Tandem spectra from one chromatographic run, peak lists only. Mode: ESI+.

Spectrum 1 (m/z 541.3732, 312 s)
- 89.0528:32
- 133.0815:63
- 251.1927:26
- 259.1733:21
- 352.2961:21
- 357.0655:34
- 383.3201:23
- 538.3448:51
- 539.3785:77
- 541.3719:999

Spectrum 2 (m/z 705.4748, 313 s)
- 337.1021:17
- 365.1367:116
- 701.4888:15
- 701.9691:15
- 702.4268:25
- 702.4742:17
- 702.5024:18
- 703.3241:14
- 703.4523:53
- 705.4731:999

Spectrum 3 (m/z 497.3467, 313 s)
- 326.6919:32
- 365.1860:41
- 393.1932:33
- 441.2000:39
- 477.3206:39
- 494.3269:33
- 495.2017:36
- 495.2566:146
- 495.3445:170
- 497.3465:999

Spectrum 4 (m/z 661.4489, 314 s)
- 283.2574:8
- 337.1069:17
- 641.4495:9
- 657.4498:9
- 657.9270:13
- 658.4308:34
- 658.7635:8
- 659.4146:40
- 659.4551:24
- 661.4491:999

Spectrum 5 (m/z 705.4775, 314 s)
- 210.1196:24
- 344.2474:19
- 365.1323:88
- 366.1407:36
- 701.5085:34
- 702.4233:19
- 702.4831:64
- 703.4647:79
- 703.7930:23
- 705.4742:999

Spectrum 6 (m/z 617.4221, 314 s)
- 245.9338:28
- 289.9419:22
- 331.9574:24
- 393.9688:37
- 475.9922:54
- 477.9861:61
- 540.0031:92
- 558.0186:41
- 615.4474:41
- 617.4227:999

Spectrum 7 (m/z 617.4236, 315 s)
- 289.9452:21
- 331.9549:43
- 393.9719:37
- 413.9753:48
- 455.9848:33
- 477.9813:33
- 540.0054:81
- 558.0145:42
- 615.3997:28
- 617.4238:999

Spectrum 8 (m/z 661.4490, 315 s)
- 89.0557:17
- 133.0825:18
- 337.1060:26
- 657.4390:20
- 657.9142:19
- 658.4675:71
- 659.4176:30
- 659.4742:55
- 659.9141:23
- 661.4491:999

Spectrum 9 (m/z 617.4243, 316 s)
- 247.9298:32
- 333.9429:34
- 413.9782:52
- 475.9959:49
- 477.9910:56
- 540.0054:182
- 558.0101:43
- 614.4323:83
- 615.4141:60
- 617.4233:999

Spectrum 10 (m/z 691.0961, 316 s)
- 89.0550:73
- 133.0836:81
- 366.2710:83
- 411.3622:71
- 687.4645:414
- 688.4726:522
- 688.9316:65
- 689.1143:105
- 689.4479:159
- 691.0969:999

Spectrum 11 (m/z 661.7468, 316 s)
- 89.0558:44
- 166.0879:28
- 177.1110:33
- 449.3096:31
- 654.4193:35
- 658.4525:82
- 659.4462:137
- 659.7510:47
- 660.0878:126
- 661.7441:999

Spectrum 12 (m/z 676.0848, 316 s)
- 89.0555:52
- 133.0840:102
- 144.0731:54
- 337.1095:200
- 365.1364:523
- 366.1476:77
- 673.4615:140
- 674.4284:134
- 674.4949:67
- 676.0802:999

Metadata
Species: Homo sapiens
Acquired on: maXis
This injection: material: skin; clinical group: healthy
Title: DrugMetabolism
Keywords: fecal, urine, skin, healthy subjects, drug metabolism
